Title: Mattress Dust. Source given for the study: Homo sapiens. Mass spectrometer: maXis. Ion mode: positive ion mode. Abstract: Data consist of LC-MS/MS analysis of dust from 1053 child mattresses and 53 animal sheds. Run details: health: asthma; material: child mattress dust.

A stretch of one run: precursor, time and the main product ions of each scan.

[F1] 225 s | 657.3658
vs (over 50%) | 657.3655

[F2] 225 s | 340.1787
vs (over 50%) | 340.1786

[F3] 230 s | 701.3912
vs (over 50%) | 701.3909

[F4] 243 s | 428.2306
vs (over 50%) | 428.2313

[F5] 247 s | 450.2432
vs (over 50%) | 450.2418
m (5 to 20%) | 133.0894	144.0765	447.2269	447.7368

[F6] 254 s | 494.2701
vs (over 50%) | 494.2686
m (5 to 20%) | 177.1125	491.7623
w (up to 5%) | 491.2614

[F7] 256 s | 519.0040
vs (over 50%) | 516.2825
s (20 to 50%) | 516.7844	517.2856

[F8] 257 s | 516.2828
vs (over 50%) | 516.2822
m (5 to 20%) | 133.0861	144.0779	513.7712

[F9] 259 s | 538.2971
vs (over 50%) | 538.2942
w (up to 5%) | 133.0844	177.1103	535.2819

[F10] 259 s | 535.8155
vs (over 50%) | 102.0662	133.0869	144.0779	221.1386

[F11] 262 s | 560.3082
vs (over 50%) | 560.3075
m (5 to 20%) | 144.0751	557.2992
w (up to 5%) | 133.0877	177.1141

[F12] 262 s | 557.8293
vs (over 50%) | 133.0869	144.0773
s (20 to 50%) | 166.0917	177.1110

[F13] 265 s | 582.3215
vs (over 50%) | 582.3209
m (5 to 20%) | 133.0867
w (up to 5%) | 144.0785	166.0893	177.1146	188.1078	580.3206

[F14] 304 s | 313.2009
vs (over 50%) | 212.2019
m (5 to 20%) | 155.1442	213.2049
w (up to 5%) | 313.2012

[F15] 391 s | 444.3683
vs (over 50%) | 307.2626
s (20 to 50%) | 308.2677	444.3657
m (5 to 20%) | 95.0850	99.0447	109.1002	133.1020	147.1168	149.1364	175.1461	245.2267	263.2359	325.2717	326.2762

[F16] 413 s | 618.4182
vs (over 50%) | 618.4193
w (up to 5%) | 323.1605	540.0078

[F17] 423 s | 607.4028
vs (over 50%) | 607.4020
m (5 to 20%) | 311.1250	343.1339

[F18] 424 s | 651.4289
vs (over 50%) | 651.4276
w (up to 5%) | 154.9333	195.9583	306.2834	341.1336	359.1444

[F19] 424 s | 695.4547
vs (over 50%) | 695.4551

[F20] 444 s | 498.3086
vs (over 50%) | 498.3077
m (5 to 20%) | 133.0878	495.2951	495.8048

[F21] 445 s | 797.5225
vs (over 50%) | 797.5214

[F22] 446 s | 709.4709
vs (over 50%) | 709.4702

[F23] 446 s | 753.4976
vs (over 50%) | 753.4963

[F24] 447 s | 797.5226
vs (over 50%) | 797.5215
w (up to 5%) | 794.5358	795.5330

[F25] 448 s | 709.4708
vs (over 50%) | 709.4692
w (up to 5%) | 357.1473

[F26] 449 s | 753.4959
vs (over 50%) | 753.4941
w (up to 5%) | 421.3383

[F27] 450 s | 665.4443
vs (over 50%) | 665.4446
m (5 to 20%) | 355.1504

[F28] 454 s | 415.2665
vs (over 50%) | 415.2666
m (5 to 20%) | 295.2625	357.2609
w (up to 5%) | 296.2709	358.2656

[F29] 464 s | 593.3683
vs (over 50%) | 593.3669
s (20 to 50%) | 591.4055
m (5 to 20%) | 254.2484
w (up to 5%) | 133.0848

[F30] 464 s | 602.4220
vs (over 50%) | 602.4224
w (up to 5%) | 144.0776

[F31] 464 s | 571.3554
vs (over 50%) | 571.3544
w (up to 5%) | 105.0738	133.0844	177.1116	568.8453

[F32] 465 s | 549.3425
vs (over 50%) | 549.3421
m (5 to 20%) | 547.3788
w (up to 5%) | 105.0698	133.0861	254.2495	546.3395	546.8293

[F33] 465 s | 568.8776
vs (over 50%) | 133.0891	144.0739
s (20 to 50%) | 177.1130

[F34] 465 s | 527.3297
vs (over 50%) | 527.3287
w (up to 5%) | 105.0702	133.0866	177.1134	405.2194	524.3137	524.8276	525.3166

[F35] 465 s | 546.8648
vs (over 50%) | 105.0698	133.0870	144.0751	166.0937	177.1102	545.2899
s (20 to 50%) | 277.0910	303.1796

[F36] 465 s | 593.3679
vs (over 50%) | 591.4061	593.3698

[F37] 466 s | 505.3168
vs (over 50%) | 505.3160
s (20 to 50%) | 503.3533
m (5 to 20%) | 502.8062
w (up to 5%) | 133.0864	144.0764	166.0905	177.1116	254.2457	271.1503	502.3045

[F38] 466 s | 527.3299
vs (over 50%) | 527.3287
w (up to 5%) | 105.0695	133.0863	144.0767	177.1117	524.3270	524.8204	525.8270

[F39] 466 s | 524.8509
vs (over 50%) | 184.0745
m (5 to 20%) | 104.1060	105.0716	125.0005	133.0896	144.0810	502.2972	522.3019

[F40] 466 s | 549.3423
vs (over 50%) | 547.3821	549.3418
m (5 to 20%) | 546.3331

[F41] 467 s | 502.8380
vs (over 50%) | 133.0882	177.1139	233.0703	480.3061

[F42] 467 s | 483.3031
vs (over 50%) | 483.3034
m (5 to 20%) | 480.2917
w (up to 5%) | 133.0868	177.1136	341.2655	443.2040	480.7937	481.2802

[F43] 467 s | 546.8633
vs (over 50%) | 105.0693
s (20 to 50%) | 419.2248

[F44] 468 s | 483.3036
vs (over 50%) | 483.3038
m (5 to 20%) | 341.2663	342.2715	443.2039	480.2903	480.7977
w (up to 5%) | 104.1101	177.1155	184.0737	437.1927	481.2980

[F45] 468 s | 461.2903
vs (over 50%) | 461.2895
s (20 to 50%) | 459.3270
m (5 to 20%) | 133.0883	359.2598	458.2819	458.7863

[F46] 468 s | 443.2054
vs (over 50%) | 443.2057
m (5 to 20%) | 142.9386
w (up to 5%) | 195.0615	307.2660	363.2466	440.2778

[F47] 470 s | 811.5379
vs (over 50%) | 811.5377
m (5 to 20%) | 809.4410
w (up to 5%) | 133.0894	151.0973	299.1635	319.2837	336.3015	399.2508	414.3546

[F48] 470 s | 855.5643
vs (over 50%) | 855.5634
s (20 to 50%) | 853.4724
m (5 to 20%) | 375.2037	437.1872
w (up to 5%) | 372.3565	376.2041	377.2018	455.1575	455.1974	457.1538	459.1734	777.4440	851.5726	852.5703

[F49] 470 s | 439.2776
vs (over 50%) | 341.2661	439.2770
s (20 to 50%) | 243.1635	261.1731	287.1895	305.1989	331.2186	375.2419	437.1859
m (5 to 20%) | 225.1530	259.1599	269.1802	342.2654	357.2325

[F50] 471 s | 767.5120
vs (over 50%) | 767.5114
m (5 to 20%) | 765.4149
w (up to 5%) | 437.1886	438.1995	443.2042	684.4130	764.5629

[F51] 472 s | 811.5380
vs (over 50%) | 811.5361
s (20 to 50%) | 809.4422
m (5 to 20%) | 487.2333

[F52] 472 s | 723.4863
vs (over 50%) | 723.4854
m (5 to 20%) | 721.3884

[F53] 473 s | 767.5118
vs (over 50%) | 767.5103
s (20 to 50%) | 765.4133
w (up to 5%) | 443.2043

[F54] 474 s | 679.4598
vs (over 50%) | 679.4598
m (5 to 20%) | 677.3646
w (up to 5%) | 166.0952	247.2062

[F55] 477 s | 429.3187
vs (over 50%) | 309.2792	429.3184
s (20 to 50%) | 310.2813
m (5 to 20%) | 311.2854
w (up to 5%) | 109.1006

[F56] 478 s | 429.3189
vs (over 50%) | 429.3185
s (20 to 50%) | 309.2781
m (5 to 20%) | 310.2826

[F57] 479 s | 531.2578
vs (over 50%) | 531.2562
m (5 to 20%) | 142.9373	411.3059	451.2977	529.3152
w (up to 5%) | 412.3056

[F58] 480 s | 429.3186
vs (over 50%) | 429.3150
m (5 to 20%) | 309.2785	310.2832	371.2777
w (up to 5%) | 372.2806

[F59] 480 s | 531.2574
vs (over 50%) | 531.2556
m (5 to 20%) | 142.9387	411.3070	529.3158
w (up to 5%) | 412.3079	451.3009

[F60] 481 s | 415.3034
vs (over 50%) | 297.2794	415.3019
s (20 to 50%) | 298.2823
m (5 to 20%) | 136.9231	154.9320
w (up to 5%) | 172.9449	283.2648	299.2884	333.1413	369.1645

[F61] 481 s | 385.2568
vs (over 50%) | 385.2564
s (20 to 50%) | 324.3268
m (5 to 20%) | 325.3305	327.2512
w (up to 5%) | 283.2634	297.2761	310.3072	326.3348	328.2524

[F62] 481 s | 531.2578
vs (over 50%) | 531.2562
m (5 to 20%) | 411.3066	451.2994	529.3170
w (up to 5%) | 255.2327	412.3154

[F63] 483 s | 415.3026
vs (over 50%) | 283.2639
s (20 to 50%) | 284.2668
m (5 to 20%) | 415.3016
w (up to 5%) | 136.9216	154.9337	172.9411	285.2707	297.2791

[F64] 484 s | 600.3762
vs (over 50%) | 600.3763
w (up to 5%) | 133.0863	301.1400

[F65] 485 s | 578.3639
vs (over 50%) | 575.2816	576.2852	578.3631
m (5 to 20%) | 301.1437	455.3315	575.3701	576.3755
w (up to 5%) | 456.3422	457.3440	495.3260	496.3296

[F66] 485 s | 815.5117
vs (over 50%) | 815.5116

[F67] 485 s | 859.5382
vs (over 50%) | 859.5380
m (5 to 20%) | 531.2562
w (up to 5%) | 133.0873	532.2596	533.2526

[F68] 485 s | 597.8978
vs (over 50%) | 517.3731	595.3816
s (20 to 50%) | 596.3836
m (5 to 20%) | 301.1485

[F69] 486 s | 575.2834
vs (over 50%) | 575.2834
m (5 to 20%) | 455.3327
w (up to 5%) | 142.9370	456.3398	495.3250	496.3253	573.3450	573.3965

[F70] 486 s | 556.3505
vs (over 50%) | 473.3440	556.3511
s (20 to 50%) | 474.3475
m (5 to 20%) | 475.3493
w (up to 5%) | 283.2595	553.8434	554.3425

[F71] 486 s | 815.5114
vs (over 50%) | 815.5126

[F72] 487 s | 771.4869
vs (over 50%) | 771.4857

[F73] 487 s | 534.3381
vs (over 50%) | 534.3371
m (5 to 20%) | 531.2543	531.3754	532.2607
w (up to 5%) | 133.0859	177.1118	283.1780	411.3095	531.8264	532.3448	532.3873

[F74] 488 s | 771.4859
vs (over 50%) | 771.4852
w (up to 5%) | 771.3959

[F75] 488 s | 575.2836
vs (over 50%) | 575.2831
m (5 to 20%) | 455.3345	495.3297
w (up to 5%) | 456.3401	573.4050

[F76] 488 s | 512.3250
vs (over 50%) | 512.3237
m (5 to 20%) | 429.3176
w (up to 5%) | 133.0851	177.1120	430.3206	509.3184	509.8148

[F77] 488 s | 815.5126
vs (over 50%) | 815.5111

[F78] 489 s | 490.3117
vs (over 50%) | 490.3113
w (up to 5%) | 133.0877	177.1131	383.1550	401.1685	419.1783	421.1660	487.3041	487.3593	487.8053	488.3076	488.3637

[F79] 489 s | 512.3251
vs (over 50%) | 512.3242
m (5 to 20%) | 430.3234
w (up to 5%) | 429.3218	509.3266	509.8159

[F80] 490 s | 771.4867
vs (over 50%) | 771.4857

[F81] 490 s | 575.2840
vs (over 50%) | 575.2835
m (5 to 20%) | 215.1281	455.3329
w (up to 5%) | 177.1123	247.2081	283.2656	284.2692	291.2322	456.3355	471.3304	495.3276	496.3302

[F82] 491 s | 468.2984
vs (over 50%) | 468.2979
m (5 to 20%) | 465.2926
w (up to 5%) | 133.0883	465.7888	466.2979

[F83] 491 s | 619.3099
vs (over 50%) | 619.3096
m (5 to 20%) | 499.3602
w (up to 5%) | 147.0818	177.1105	239.0865	247.2065	291.2330	292.2337	446.2803	500.3641	501.3606	539.3528	540.3609

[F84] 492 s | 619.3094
vs (over 50%) | 619.3092
m (5 to 20%) | 499.3595
w (up to 5%) | 133.0873	177.1114	247.2050	248.2103	291.2290	296.3304	500.3614	501.3673	515.3613	537.3204	539.3525

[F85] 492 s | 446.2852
vs (over 50%) | 446.2852
m (5 to 20%) | 309.2774	310.2839	365.1457	443.2696	443.3283	444.3384

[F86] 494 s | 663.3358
vs (over 50%) | 663.3346
w (up to 5%) | 543.3840	544.3920	563.4083	583.3825

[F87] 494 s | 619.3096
vs (over 50%) | 619.3082
m (5 to 20%) | 499.3581
w (up to 5%) | 124.9918	133.0853	177.1128	257.2491	500.3646	539.3506	617.4201

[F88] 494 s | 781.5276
vs (over 50%) | 781.5266

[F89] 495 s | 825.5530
vs (over 50%) | 825.5525

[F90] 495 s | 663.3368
vs (over 50%) | 663.3358
w (up to 5%) | 133.0848	177.1128	490.8185	543.3867	544.3900	561.3977	562.3978	563.4007	583.3788	661.2995	661.4429

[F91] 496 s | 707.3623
vs (over 50%) | 707.3610
w (up to 5%) | 587.4102	588.4150	605.4233	606.4214	607.4337	704.3539
